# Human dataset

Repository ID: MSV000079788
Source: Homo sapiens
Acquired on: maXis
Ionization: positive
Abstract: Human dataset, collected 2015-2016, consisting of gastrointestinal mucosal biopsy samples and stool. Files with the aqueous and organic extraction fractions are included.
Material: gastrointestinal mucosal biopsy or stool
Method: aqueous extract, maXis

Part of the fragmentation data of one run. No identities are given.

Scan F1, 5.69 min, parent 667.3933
abundant: m/z 102.067 / 124.081 / 129.100 / 133.085 / 166.088 / 177.112 / 188.101 / 622.030
less abundant: m/z 110.069 / 117.093 / 120.081 / 123.050 / 136.074 / 144.075 / 155.118 / 159.089 / 168.106 / 173.089 / 173.150 / 217.083 / 221.134 / 240.136 / 245.074 / 265.159 / 323.205 / 325.171 / 340.120 / 347.180 / 354.177 / 371.226 / 385.714 / 387.687 / 454.219 / 518.596 / 623.049 / 649.342

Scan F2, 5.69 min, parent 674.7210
abundant: m/z 102.068 / 129.100 / 133.085 / 166.089 / 177.109 / 672.709
less abundant: m/z 122.064 / 146.093 / 155.095 / 161.048 / 186.098 / 201.102 / 210.111 / 221.109 / 232.122 / 253.126 / 279.813 / 283.920 / 287.149 / 309.187 / 331.165 / 393.212 / 405.212 / 428.659 / 465.987 / 481.263 / 481.438 / 548.791 / 569.231 / 569.324 / 652.622 / 673.036

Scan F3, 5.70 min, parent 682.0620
abundant: m/z 102.065 / 133.086 / 166.087 / 177.110 / 622.026
less abundant: m/z 124.081 / 130.051 / 137.058 / 138.034 / 144.074 / 146.095 / 155.097 / 155.117 / 159.100 / 168.102 / 181.090 / 187.093 / 188.102 / 189.108 / 195.122 / 199.119 / 211.049 / 221.141 / 232.126 / 233.076 / 235.140 / 236.120 / 254.144 / 265.164 / 295.224 / 339.176 / 479.252 / 540.000 / 660.026

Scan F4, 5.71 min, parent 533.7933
abundant: m/z 133.085 / 144.074 / 166.089 / 533.791
less abundant: m/z 102.068 / 123.043 / 124.079 / 146.093 / 161.067 / 174.070 / 177.112 / 182.053 / 188.106 / 196.091 / 199.091 / 221.140 / 232.129 / 233.070 / 262.126 / 277.096 / 350.184 / 375.191 / 438.230 / 532.292

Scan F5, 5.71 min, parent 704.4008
abundant: m/z 704.397
less abundant: m/z 124.079 / 129.102 / 133.085 / 136.076 / 144.074 / 166.088 / 177.113 / 187.146 / 215.133 / 226.081 / 244.092 / 260.106 / 481.258 / 644.012 / 669.434 / 702.394 / 702.724
low abundance: m/z 101.069 / 102.068 / 120.080 / 149.072 / 168.115 / 171.112 / 185.095 / 188.100 / 221.136 / 228.126 / 228.167 / 243.074 / 288.215 / 373.182 / 393.195 / 656.441 / 660.905 / 668.894

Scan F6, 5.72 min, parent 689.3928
abundant: m/z 133.086 / 689.384
less abundant: m/z 102.066 / 124.081 / 139.029 / 144.077 / 155.106 / 166.089 / 175.094 / 177.111 / 188.104 / 213.082 / 214.201 / 221.131 / 251.150 / 254.146 / 289.958 / 349.184 / 437.225 / 494.035 / 519.996 / 525.294 / 546.844 / 564.994 / 567.300 / 593.807 / 650.844 / 687.372 / 687.718
low abundance: m/z 146.043 / 377.210 / 426.909

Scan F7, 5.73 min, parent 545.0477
abundant: m/z 133.085 / 144.076 / 188.104 / 543.290 / 545.051
less abundant: m/z 124.076 / 131.057 / 134.088 / 143.059 / 161.048 / 163.026 / 166.089 / 174.073 / 177.110 / 183.058 / 196.086 / 251.078 / 277.097 / 321.128 / 375.199 / 525.290 / 542.290

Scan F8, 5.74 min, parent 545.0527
abundant: m/z 133.084 / 144.075 / 152.056 / 166.088 / 174.070 / 233.069 / 543.294 / 545.049
less abundant: m/z 102.066 / 124.081 / 137.062 / 139.032 / 146.093 / 168.107 / 177.111 / 182.059 / 188.104 / 196.085 / 207.016 / 210.118 / 221.137 / 303.106 / 359.174 / 437.230 / 482.270 / 536.275 / 543.544

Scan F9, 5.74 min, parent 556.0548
abundant: m/z 554.299 / 556.057
less abundant: m/z 120.047 / 133.084 / 144.077 / 161.043 / 166.087 / 174.073 / 175.092 / 177.111 / 188.102 / 196.085 / 207.054 / 218.099 / 221.136 / 233.066 / 240.109 / 251.083 / 262.120 / 277.091 / 284.130 / 417.203 / 543.288

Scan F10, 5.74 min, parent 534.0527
abundant: m/z 102.067 / 133.085
less abundant: m/z 111.072 / 124.081 / 131.060 / 134.090 / 144.077 / 145.017 / 146.093 / 152.061 / 155.095 / 166.089 / 174.072 / 177.111 / 188.101 / 196.083 / 218.100 / 221.139 / 233.070 / 249.115 / 254.144 / 262.124 / 265.165 / 359.188 / 525.295 / 532.281 / 532.543 / 534.045

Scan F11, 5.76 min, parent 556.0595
abundant: m/z 124.080 / 133.084 / 144.076 / 177.112 / 233.066 / 554.298 / 554.549
less abundant: m/z 102.067 / 111.040 / 166.088 / 168.105 / 174.068 / 178.117 / 183.058 / 188.100 / 196.082 / 207.015 / 210.114 / 218.096 / 221.137 / 232.133 / 254.140 / 278.101 / 481.259 / 525.291 / 554.240

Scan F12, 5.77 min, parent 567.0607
abundant: m/z 565.306 / 565.555 / 567.060
less abundant: m/z 124.083 / 133.085 / 139.028 / 143.071 / 144.075 / 148.036 / 166.090 / 168.106 / 174.071 / 177.110 / 188.104 / 199.091 / 233.068 / 240.109 / 251.080 / 254.139 / 287.148 / 305.160 / 435.214 / 525.293 / 551.307

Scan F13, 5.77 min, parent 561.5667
abundant: m/z 124.078 / 133.085 / 144.074 / 166.091 / 177.111
less abundant: m/z 102.067 / 111.042 / 131.059 / 137.061 / 139.032 / 139.050 / 146.092 / 152.058 / 168.107 / 174.073 / 188.104 / 189.040 / 199.091 / 204.070 / 204.765 / 210.114 / 218.100 / 221.139 / 227.104 / 249.113 / 254.141 / 277.095 / 375.207 / 435.221 / 437.228 / 463.251 / 479.246 / 481.256 / 525.283 / 545.056

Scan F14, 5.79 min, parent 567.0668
abundant: m/z 133.085 / 144.074 / 166.089 / 177.111 / 565.557 / 567.060
less abundant: m/z 102.065 / 124.080 / 146.092 / 174.072 / 175.089 / 188.104 / 190.119 / 196.087 / 210.113 / 221.137 / 233.070 / 254.137 / 321.118 / 349.182 / 525.278 / 526.288 / 565.302

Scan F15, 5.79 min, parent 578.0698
abundant: m/z 124.079 / 144.076 / 576.308 / 576.564 / 578.067
less abundant: m/z 102.068 / 131.063 / 133.084 / 146.092 / 155.098 / 166.088 / 177.113 / 178.115 / 188.101 / 189.042 / 199.092 / 207.016 / 221.140 / 233.071 / 262.122 / 277.096 / 284.140

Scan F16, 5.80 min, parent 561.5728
abundant: m/z 133.084 / 177.111
less abundant: m/z 102.067 / 124.078 / 131.055 / 137.059 / 139.053 / 144.076 / 146.070 / 146.091 / 155.099 / 166.089 / 168.101 / 174.070 / 175.088 / 182.058 / 188.102 / 196.085 / 210.112 / 221.136 / 232.124 / 233.071 / 277.095 / 347.172 / 391.190 / 393.210 / 437.238 / 481.263 / 498.979 / 551.297

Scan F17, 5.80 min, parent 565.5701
abundant: m/z 133.085 / 144.076 / 177.111
less abundant: m/z 102.067 / 111.071 / 114.052 / 117.091 / 124.080 / 131.062 / 138.029 / 146.093 / 149.081 / 152.055 / 155.096 / 166.087 / 188.101 / 196.084 / 232.118 / 265.159 / 277.093 / 305.153 / 375.193 / 565.562
low abundance: m/z 210.113 / 372.186

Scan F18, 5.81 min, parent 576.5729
abundant: m/z 133.085 / 144.075 / 166.090 / 177.111
less abundant: m/z 102.069 / 124.082 / 139.051 / 146.088 / 168.104 / 174.071 / 175.093 / 183.060 / 188.100 / 210.113 / 221.137 / 227.107 / 233.068 / 240.110 / 254.137 / 262.121 / 277.091 / 331.170 / 391.196 / 435.219 / 569.314

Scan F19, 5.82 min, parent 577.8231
abundant: m/z 133.085 / 144.076 / 177.111 / 577.817
less abundant: m/z 102.068 / 124.078 / 137.064 / 143.072 / 146.092 / 152.057 / 155.097 / 166.089 / 168.106 / 174.071 / 178.114 / 188.102 / 189.039 / 196.085 / 207.052 / 210.117 / 233.069 / 235.792 / 240.108 / 254.143 / 277.094 / 306.146 / 481.263 / 576.310

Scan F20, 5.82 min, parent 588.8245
abundant: m/z 144.076 / 166.089 / 177.111 / 588.825
less abundant: m/z 102.068 / 124.080 / 131.064 / 133.086 / 139.032 / 188.101 / 189.040 / 210.116 / 265.158 / 277.099 / 284.131 / 331.177 / 349.185 / 393.213 / 406.222 / 481.262 / 585.812 / 587.318

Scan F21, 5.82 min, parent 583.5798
abundant: m/z 133.085 / 144.077 / 166.088 / 177.110
less abundant: m/z 102.068 / 111.036 / 124.079 / 131.059 / 137.066 / 146.090 / 174.070 / 175.088 / 188.101 / 210.111 / 218.111 / 221.139 / 233.067 / 276.153 / 277.092 / 481.256 / 525.283 / 567.053 / 569.314
low abundance: m/z 137.051 / 347.161 / 361.177

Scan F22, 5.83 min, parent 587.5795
abundant: m/z 133.086 / 144.077 / 166.089 / 177.112 / 188.101
less abundant: m/z 102.069 / 124.079 / 131.058 / 137.064 / 139.051 / 140.033 / 146.094 / 174.074 / 175.091 / 192.093 / 199.096 / 221.135 / 233.065 / 254.142 / 393.208 / 481.261 / 567.304 / 585.818 / 586.068

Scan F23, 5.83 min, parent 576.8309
abundant: m/z 102.066 / 124.081 / 133.085 / 146.093 / 177.110
less abundant: m/z 111.071 / 122.057 / 131.060 / 135.093 / 137.059 / 139.043 / 144.078 / 152.057 / 155.098 / 166.088 / 188.101 / 192.094 / 204.068 / 210.117 / 240.110 / 265.162 / 408.927 / 525.279 / 565.568 / 569.316 / 574.794

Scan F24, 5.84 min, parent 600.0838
abundant: m/z 133.086 / 144.075 / 600.083
less abundant: m/z 102.066 / 134.091 / 146.093 / 166.088 / 168.107 / 174.074 / 177.111 / 188.101 / 192.104 / 196.080 / 199.096 / 205.069 / 210.111 / 221.136 / 226.092 / 240.111 / 254.142 / 277.092 / 391.195 / 419.211 / 507.280 / 598.324 / 598.580

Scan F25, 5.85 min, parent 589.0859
abundant: m/z 133.084 / 177.110
less abundant: m/z 102.067 / 124.079 / 134.089 / 144.077 / 146.093 / 155.097 / 166.089 / 178.117 / 188.101 / 190.119 / 219.105 / 587.324 / 587.570
low abundance: m/z 131.064 / 137.065 / 174.069 / 197.100 / 221.136 / 232.132 / 240.114 / 254.136 / 349.180 / 465.225

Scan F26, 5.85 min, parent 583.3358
abundant: m/z 133.084 / 144.076 / 166.089 / 188.102
less abundant: m/z 102.067 / 124.082 / 131.070 / 137.061 / 146.092 / 152.057 / 155.099 / 175.097 / 177.110 / 182.056 / 190.117 / 196.091 / 210.115 / 218.097 / 221.139 / 251.080 / 254.137 / 305.162 / 331.166 / 438.234 / 481.257 / 482.255 / 525.287 / 569.320 / 581.320

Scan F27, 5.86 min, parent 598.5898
abundant: m/z 133.086 / 144.077 / 177.111
less abundant: m/z 102.067 / 124.078 / 137.066 / 146.092 / 152.060 / 155.093 / 166.088 / 174.071 / 188.099 / 221.137 / 254.138 / 262.126 / 277.093 / 284.140 / 287.147 / 331.176 / 513.257 / 597.073

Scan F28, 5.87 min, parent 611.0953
abundant: m/z 133.085 / 144.075 / 611.088
less abundant: m/z 102.068 / 124.081 / 152.056 / 166.088 / 168.106 / 174.072 / 177.111 / 188.102 / 196.084 / 210.115 / 218.095 / 221.137 / 232.129 / 265.159 / 525.288 / 569.318 / 609.330 / 609.574
low abundance: m/z 146.093 / 149.087

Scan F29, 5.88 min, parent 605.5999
abundant: m/z 102.068 / 124.080 / 133.084 / 144.076 / 177.111
less abundant: m/z 131.064 / 137.060 / 146.092 / 155.100 / 166.088 / 168.104 / 175.091 / 178.111 / 188.102 / 190.114 / 199.095 / 210.120 / 221.134 / 232.126 / 233.066 / 277.092 / 284.139 / 349.172 / 393.208 / 435.220 / 479.249 / 525.280 / 551.302 / 569.307 / 588.823 / 589.066 / 589.317 / 592.799 / 593.060 / 595.322

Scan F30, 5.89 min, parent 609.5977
abundant: m/z 102.067 / 133.085 / 146.093 / 177.111
less abundant: m/z 124.080 / 137.062 / 144.076 / 155.098 / 166.089 / 174.075 / 188.100 / 210.111 / 221.138
low abundance: m/z 113.060 / 134.090 / 152.063 / 160.040 / 161.113 / 167.096 / 168.105 / 175.082 / 189.042 / 196.080 / 199.121 / 219.105 / 232.129 / 380.197
